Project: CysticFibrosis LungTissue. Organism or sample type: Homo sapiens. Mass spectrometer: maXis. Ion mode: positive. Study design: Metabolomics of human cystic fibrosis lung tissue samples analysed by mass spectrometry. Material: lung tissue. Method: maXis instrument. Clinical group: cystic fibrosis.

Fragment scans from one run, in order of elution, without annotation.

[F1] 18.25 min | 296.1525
          mz    abundance
-------------------------
    136.0828            6
    190.0634            5
    205.0859            7
    214.9195           15
    231.8959            5
    234.9006            5
    242.8985            8
    244.8986            6
    254.9413            5
    272.8986            6
    273.2698            6
    293.1474            9
    294.1501            6
    296.1513          100

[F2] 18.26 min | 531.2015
          mz    abundance
-------------------------
    318.0198            8
    349.3620            8
    424.7943            8
    425.9465            8
    466.7690            8
    473.1944           36
    474.1937            9
    474.8320           11
    475.2009           10
    487.2143           15
    492.8434            8
    494.9759            8
    506.8043            9
    531.2018          100

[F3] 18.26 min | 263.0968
          mz    abundance
-------------------------
    123.0350           13
    137.0323           15
    146.0392           19
    159.0302           10
    168.0525           15
    189.0492           11
    198.9339           12
    203.0743           22
    212.0778           15
    225.0895           11
    234.0914           14
    240.0930           10
    261.1385           11
    263.0964          100

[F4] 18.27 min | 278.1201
          mz    abundance
-------------------------
    137.0388           10
    139.0551            8
    161.0658           10
    180.9474           14
    189.0471           10
    198.9311           29
    199.9346            9
    203.0724            9
    214.9294            8
    216.9419           35
    234.9543           33
    235.9564           15
    258.9604           10
    278.1193          100

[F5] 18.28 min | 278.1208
          mz    abundance
-------------------------
    162.9382           11
    174.0678            9
    176.0756           11
    180.9473           11
    183.0771           19
    189.0412           14
    198.9306           25
    205.0964           18
    216.9410           46
    217.9400           11
    227.1055           10
    234.9515           37
    257.9652           22
    278.1216          100

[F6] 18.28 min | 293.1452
          mz    abundance
-------------------------
    145.0188            5
    183.0770            7
    189.0472           10
    205.0926            9
    227.1037            5
    233.0698           13
    249.1115            8
    254.0595            5
    255.8593            5
    258.8918            6
    271.1295            9
    277.0835            6
    291.1072            7
    293.1423          100

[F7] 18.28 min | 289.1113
          mz    abundance
-------------------------
    115.0092            7
    174.0770            7
    194.9204            7
    210.9198            7
    211.9639            8
    212.0305            7
    220.1012            7
    227.8843           10
    233.0728           14
    241.0271            7
    242.7833            8
    260.9115            7
    287.0677            7
    289.1116          100

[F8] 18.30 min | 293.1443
          mz    abundance
-------------------------
    145.0137            7
    152.0520            8
    161.0658            8
    174.0704            6
    183.0824            7
    189.0452            8
    215.0664            8
    233.0596            6
    233.0797            8
    249.1171            7
    260.9131            8
    271.1328           13
    277.0986            7
    293.1436          100

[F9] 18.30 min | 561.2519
          mz    abundance
-------------------------
    133.0847            7
    293.8885            5
    311.1105            5
    354.1419            5
    429.2434            5
    430.8595            5
    453.7780            5
    472.7755            5
    481.2267            5
    510.9365            5
    559.0259            5
    559.2233            5
    559.3488            5
    561.2495          100

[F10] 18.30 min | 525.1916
          mz    abundance
-------------------------
    247.0802           13
    277.0838           14
    373.8131            8
    384.0603            9
    405.4147            8
    412.8254           12
    424.8435           10
    435.2779            8
    438.1319            8
    438.8039           11
    467.1782            8
    467.2163           16
    490.5012            9
    525.1945          100

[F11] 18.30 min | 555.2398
          mz    abundance
-------------------------
    220.7743            8
    233.0637           18
    276.0737            8
    277.0992            9
    286.1595            8
    303.1000            8
    409.1700            8
    457.0489            8
    464.2470            8
    505.7819            8
    510.2178            7
    532.7108            8
    553.1865           12
    555.2364          100

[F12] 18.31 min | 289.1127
          mz    abundance
-------------------------
    145.0177            7
    188.9797            7
    189.0410            8
    193.9503            7
    207.0465            7
    221.0757            7
    227.9265            7
    230.9316            7
    233.0688           20
    260.0389            7
    260.9405            8
    268.9067            7
    269.9020            7
    289.1104          100

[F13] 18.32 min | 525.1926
          mz    abundance
-------------------------
    233.0716            9
    277.0985           14
    352.2325           11
    365.3817            9
    377.8617           14
    419.8221            9
    467.1809           17
    474.8156            9
    479.1331            9
    489.9781           11
    490.0913           10
    509.3196            9
    511.1892           10
    525.1884          100

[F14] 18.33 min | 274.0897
          mz    abundance
-------------------------
    145.0154           10
    194.9138           12
    198.9295           38
    199.9300           15
    215.8837           15
    216.9418          100
    217.9464           10
    230.9328           14
    233.0729           10
    234.9524          100
    235.9592           16
    252.9642           25
    257.9716           21
    274.0875           38

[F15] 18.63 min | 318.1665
          mz    abundance
-------------------------
    166.9264            4
    167.9322            4
    196.9078            4
    203.9153            4
    221.8988            4
    229.9155            5
    232.9329            7
    248.8777            5
    254.8962            4
    269.9256            6
    295.9036            4
    297.9864            4
    315.6598            6
    318.1674          100

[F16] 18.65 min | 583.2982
          mz    abundance
-------------------------
    120.0794            9
    159.0967            8
    175.0756            8
    281.9017            8
    320.8809            8
    389.8646            8
    415.0711            8
    446.8460            9
    513.0609            8
    525.2838           20
    526.3805            8
    529.4500            8
    549.3630            8
    583.2910          100

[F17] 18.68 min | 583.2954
          mz    abundance
-------------------------
    325.3540            2
    339.6943            2
    410.3690            2
    419.8154            2
    431.9576            2
    439.2351            2
    445.4315            2
    493.3979            2
    525.2867           22
    526.2919            7
    527.2725            3
    527.3093            3
    581.3325            2
    583.2939          100

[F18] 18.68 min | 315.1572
          mz    abundance
-------------------------
    145.0179           11
    196.0846           11
    218.1208            9
    233.0665           13
    272.9214           11
    276.9052           12
    277.1062           10
    290.8944           13
    293.1423           22
    294.9151           17
    295.9189            8
    296.8966            9
    312.9343           11
    315.1562          100

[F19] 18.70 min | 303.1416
          mz    abundance
-------------------------
    200.8884            5
    234.9122            6
    240.8835            5
    254.0787            5
    256.1680            6
    258.9110            5
    260.9142            6
    263.8774            5
    263.9021            7
    268.8937            5
    272.1123            5
    280.2447            5
    293.9226            6
    303.1421          100

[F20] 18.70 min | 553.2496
          mz    abundance
-------------------------
    173.1315            5
    281.8777            6
    326.3446            5
    343.1805            5
    389.8401            6
    391.8249            5
    409.8660            5
    431.8174            5
    437.2331            7
    488.2715            5
    495.2440           42
    496.2410            8
    497.2434            7
    553.2441          100

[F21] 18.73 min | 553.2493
          mz    abundance
-------------------------
    420.7554            2
    428.9145            2
    431.1604            2
    437.2386            7
    437.8070            2
    439.8727            3
    440.7654            2
    483.9383            3
    484.2863            3
    484.9294            2
    495.2390           33
    496.2314            7
    532.6094            2
    553.2485          100

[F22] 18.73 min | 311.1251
          mz    abundance
-------------------------
    189.0410            8
    207.0550           18
    233.0730            8
    234.0779            8
    251.9111            9
    268.9259           16
    269.9210           11
    272.8776            8
    273.8878           12
    276.9075           18
    277.0958           12
    292.8940            7
    294.9137           10
    311.1254          100

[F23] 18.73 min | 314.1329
          mz    abundance
-------------------------
    174.0664           11
    196.0794            9
    227.8831            9
    233.0670           13
    240.1130           14
    244.8786           10
    273.8812           10
    274.8872            9
    276.9071           19
    293.1411           15
    294.9226           45
    312.0599            9
    312.1215           15
    314.1302          100

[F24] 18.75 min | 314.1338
          mz    abundance
-------------------------
    145.0200           16
    222.8900           12
    233.0756           10
    249.9051           12
    258.8960            8
    264.8725           13
    276.9077           25
    282.8964           11
    283.8903            9
    294.2155            9
    294.9107           20
    311.1236           19
    312.1272           22
    314.1312          100

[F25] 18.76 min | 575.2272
          mz    abundance
-------------------------
    199.8105           19
    380.8539            7
    394.9552            7
    428.8380           11
    455.8167           10
    495.1213            8
    504.8482            7
    507.4683            8
    517.2247           36
    518.2090            8
    518.2391           10
    521.7459            9
    555.9930            8
    575.2242          100

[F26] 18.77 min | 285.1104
          mz    abundance
-------------------------
    137.0350           14
    146.0450           23
    181.0696            9
    182.9399           10
    222.9132            9
    225.0894           18
    234.0933           11
    241.9128           10
    247.0958           11
    256.1064           11
    260.9166           10
    262.1056           11
    265.0725           13
    285.1087          100

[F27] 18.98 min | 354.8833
          mz    abundance
-------------------------
    139.0769            9
    146.0574           15
    151.0722           59
    174.0693           14
    189.0899           17
    206.1172          100
    230.9310           14
    258.9242           10
    285.8872           11
    296.1379           24
    300.3479           10
    308.8767            9
    320.8534           10
    327.1570           15

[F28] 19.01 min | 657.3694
          mz    abundance
-------------------------
    336.0441            6
    420.3238            6
    516.7681            7
    526.7601            5
    540.2688            4
    576.7488            4
    581.7772            6
    586.3244            5
    586.7556            6
    594.7487            4
    604.3857            6
    626.4246            6
    655.2972            4
    657.3662          100

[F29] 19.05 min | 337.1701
          mz    abundance
-------------------------
    245.8632           19
    251.9160           25
    258.8982           46
    276.9068          100
    277.9124           24
    278.9111           24
    294.9200           57
    295.9242           22
    296.9090           19
    299.9214           28
    302.8811           22
    306.9008           19
    317.9329           36
    337.1706           86

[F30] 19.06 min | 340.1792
          mz    abundance
-------------------------
    151.0747            7
    174.0711            3
    189.0953            5
    192.1004            5
    243.8728            3
    252.8604            3
    272.8772            3
    277.0872            3
    279.9006            3
    290.8999            4
    293.8980            3
    329.8852            3
    338.1646            3
    340.1792          100

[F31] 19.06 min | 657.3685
          mz    abundance
-------------------------
     98.0221            2
    250.1081            2
    329.1810            2
    335.8657            2
    408.8200            1
    448.8203            3
    478.7468            2
    519.4291            2
    571.1764            2
    578.6219            2
    595.7178            2
    657.3652          100

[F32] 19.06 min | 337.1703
          mz    abundance
-------------------------
    258.8914           21
    263.8777           20
    268.9203           18
    276.9070           56
    277.9117           18
    278.9069           38
    281.8901           20
    286.9035           21
    291.8969           18
    294.9226           54
    297.9070           17
    299.9334           23
    317.9409           29
    337.1704          100

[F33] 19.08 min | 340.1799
          mz    abundance
-------------------------
    192.1061            3
    224.9171            3
    234.8921            3
    260.8930            3
    263.8777            3
    272.8867            5
    278.9068            5
    285.8594            3
    290.8985            5
    291.9061            3
    296.9142            3
    337.1559            3
    337.6644            4
    340.1784          100

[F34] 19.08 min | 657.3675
          mz    abundance
-------------------------
    274.0919            2
    295.8722            1
    446.5105            2
    472.6673            2
    475.3334            2
    506.2021            2
    559.2419            2
    574.7529            1
    587.7165            1
    657.3648          100

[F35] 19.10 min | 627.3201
          mz    abundance
-------------------------
    399.2140            3
    440.2482            4
    452.4279            4
    487.7970            3
    489.8672            3
    517.8212            4
    518.6855            4
    522.4911            4
    529.4074            4
    533.0869            4
    541.8297            3
    569.3143           17
    590.4592            4
    627.3179          100

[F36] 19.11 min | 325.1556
          mz    abundance
-------------------------
    188.1061            8
    210.0983            8
    234.8984            9
    241.0795            8
    254.8999           12
    261.8790           13
    272.8886            9
    276.0834            9
    278.9061            7
    285.8836            8
    298.2291            8
    299.8980           22
    322.1562           13
    325.1564          100

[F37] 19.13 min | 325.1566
          mz    abundance
-------------------------
    152.0569           10
    166.9233            6
    193.9419            6
    221.0904            5
    246.9190            5
    254.8730            5
    263.8904            9
    273.8781            6
    282.9030            7
    290.8885            7
    291.8831            6
    297.8997            6
    322.6523            6
    325.1552          100

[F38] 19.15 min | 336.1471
          mz    abundance
-------------------------
    139.0533           10
    226.8980           11
    233.0623           12
    258.8955           23
    276.9085           41
    278.9055           11
    286.8987           11
    289.8806            9
    290.8967           13
    294.9207           38
    295.9147           10
    317.9276           23
    333.1309           20
    336.1442          100

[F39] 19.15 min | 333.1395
          mz    abundance
-------------------------
    233.0709           16
    258.9030           10
    260.1093            9
    272.8875            9
    276.9071           26
    290.8698            9
    290.9017           12
    294.9213           21
    295.9162           10
    299.9012           15
    299.9308           12
    312.9308            9
    317.9360            9
    333.1363          100

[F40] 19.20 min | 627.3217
          mz    abundance
-------------------------
    261.0434            1
    291.8337            1
    429.6678            1
    507.7718            1
    514.2854            1
    525.3029            1
    533.7484            1
    535.9691            1
    569.3127           11
    570.3100            3
    571.3199            1
    572.3095            1
    592.7467            1
    627.3198          100

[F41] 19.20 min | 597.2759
          mz    abundance
-------------------------
    334.1553            5
    423.4925            4
    464.7912            4
    469.7934            4
    481.2665            4
    513.6274            5
    516.2981            5
    518.7964            4
    529.7646            4
    539.2687           26
    539.5557            4
    540.2761           11
    550.2569            4
    597.2723          100

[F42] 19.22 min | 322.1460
          mz    abundance
-------------------------
    133.0272           19
    145.9779           17
    146.0456           43
    159.0486          100
    161.0956           18
    168.0509           24
    184.9428           17
    189.0470           26
    233.9348           25
    265.1056           17
    269.9209           17
    277.9691           17
    279.8816           25
    322.1463           92

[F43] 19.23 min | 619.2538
          mz    abundance
-------------------------
    101.0664            8
    271.0883            7
    341.2272            7
    392.8316            7
    412.8633            9
    419.8299            9
    447.8644            9
    470.7021            7
    506.7920            7
    510.2214            7
    511.6189            8
    561.2558           11
    576.7473            7
    619.2522          100

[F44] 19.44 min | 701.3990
          mz    abundance
-------------------------
    276.1301            6
    504.2910            4
    540.0272            6
    629.7930            6
    680.0646            7
    701.3919          100

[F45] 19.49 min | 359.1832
          mz    abundance
-------------------------
    161.0654           21
    233.0737           20
    233.9042           22
    240.9064           20
    280.8802           23
    290.8919           30
    294.8555           25
    295.8544           20
    300.9008           20
    303.3592           20
    315.8993           23
    319.1868           20
    319.3834           21
    359.1786          100

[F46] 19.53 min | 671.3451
          mz    abundance
-------------------------
    113.0644            7
    391.7044            7
    569.4892            7
    576.0931            8
    579.7827            7
    604.7361            8
    608.7195            5
    612.7585            7
    613.3351           15
    614.3619           11
    667.5333            9
    671.3362          100

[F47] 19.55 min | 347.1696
          mz    abundance
-------------------------
    133.0915            4
    186.9126            4
    213.9045            5
    251.8997            7
    261.9149            4
    277.2473            6
    293.1458            5
    298.8869            5
    299.9077            5
    302.3779            5
    312.3725            5
    329.8903            5
    330.3950            5
    347.1664          100

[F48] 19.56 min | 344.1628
          mz    abundance
-------------------------
    137.0399           24
    146.0417           37
    159.0523           38
    237.9106           21
    246.9048           21
    254.8966           21
    261.0013           26
    262.0526           25
    279.8884           40
    285.8599           24
    288.8997           27
    289.8873           23
    313.2797           22
    344.1588          100

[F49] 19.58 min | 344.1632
          mz    abundance
-------------------------
    132.0478           74
    137.0380           77
    146.0509           99
    159.0275           86
    159.0464           79
    174.0639           95
    181.2283          100
    249.1373           95
    252.8727           75
    282.9049           92
    291.1107           83
    320.7733           80
    325.8743           75
    325.9209           82

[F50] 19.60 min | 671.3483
          mz    abundance
-------------------------
    134.9950            2
    169.0593            2
    226.1471            2
    385.4016            2
    411.2491            2
    419.3825            2
    467.2886            2
    483.4642            2
    563.9861            2
    613.3382            8
    614.3560            2
    619.2104            2
    628.4758            2
    671.3458          100

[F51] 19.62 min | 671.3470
          mz    abundance
-------------------------
    162.0284            2
    186.0886            2
    239.1483            2
    243.1461            3
    247.1458            2
    530.3232            2
    562.0810            2
    577.7517            2
    583.2024            2
    613.3395            7
    614.3588            3
    623.2344            2
    628.7685            2
    671.3462          100

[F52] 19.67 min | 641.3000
          mz    abundance
-------------------------
    313.1464            3
    394.8728            3
    410.8268            5
    428.8478            3
    429.8557            3
    446.8560            4
    464.8671            3
    527.3151            3
    549.4180            3
    583.2923           17
    583.3855            4
    584.3098            6
    584.9315            3
    641.2980          100

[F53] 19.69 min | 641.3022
          mz    abundance
-------------------------
    321.3752            2
    392.8328            2
    410.8459            6
    446.8745            3
    464.8749            2
    466.8761            2
    480.4092            2
    583.2885           19
    584.2823            3
    584.2960            3
    585.2949            2
    585.3295            2
    607.0762            2
    641.3002          100

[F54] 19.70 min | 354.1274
          mz    abundance
-------------------------
    194.9077           14
    212.9174            9
    236.9161            7
    240.9176            6
    248.9355            7
    277.2507            8
    284.0077            7
    291.8940           10
    296.9037           13
    315.8679            7
    319.8614            7
    321.2754            7
    330.8743            7
    354.1230          100

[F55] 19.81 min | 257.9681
          mz    abundance
-------------------------
    140.9213           15
    194.9072           16
    198.9281          100
    200.9330           11
    212.9203           21
    214.9158           13
    216.9378           59
    218.9363           11
    230.9377           13
    234.9519           53
    236.9458           17
    242.1179           10
    252.9606           12
    257.9693           11

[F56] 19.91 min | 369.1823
          mz    abundance
-------------------------
    159.0559            5
    162.9356            6
    233.9231            5
    299.9031            5
    308.8517            5
    320.8921            7
    321.8924            8
    323.8607            5
    329.8990            6
    341.8671            7
    350.9246            5
    354.8864           11
    366.6807            9
    369.1804          100

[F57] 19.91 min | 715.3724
          mz    abundance
-------------------------
    390.2290            8
    420.1893            6
    516.6053            6
    652.4027            7
    652.9360            6
    679.2336            6
    715.3712          100

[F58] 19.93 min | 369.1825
          mz    abundance
-------------------------
    177.0379            6
    212.9136            5
    241.9418            5
    252.8793            5
    290.8939            7
    312.8405            5
    320.8804            9
    324.3621            5
    336.8822            8
    350.8748            6
    354.8900           11
    366.1785            8
    367.1652            6
    369.1830          100

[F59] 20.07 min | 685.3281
          mz    abundance
-------------------------
    332.0875            5
    464.1833            4
    477.3040            5
    485.1582            5
    487.5455            4
    534.9530            4
    564.7711            4
    571.6994            4
    601.3160            7
    623.7363            4
    627.3334           13
    628.3328           12
    675.2727            4
    685.3221          100

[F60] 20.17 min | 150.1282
          mz    abundance
-------------------------
    116.9229            6
    122.1007            6
    128.0224            7
    131.8765            8
    133.9806            7
    134.0981           27
    134.9441            5
    135.1039           33
    136.1088            7
    150.1283          100
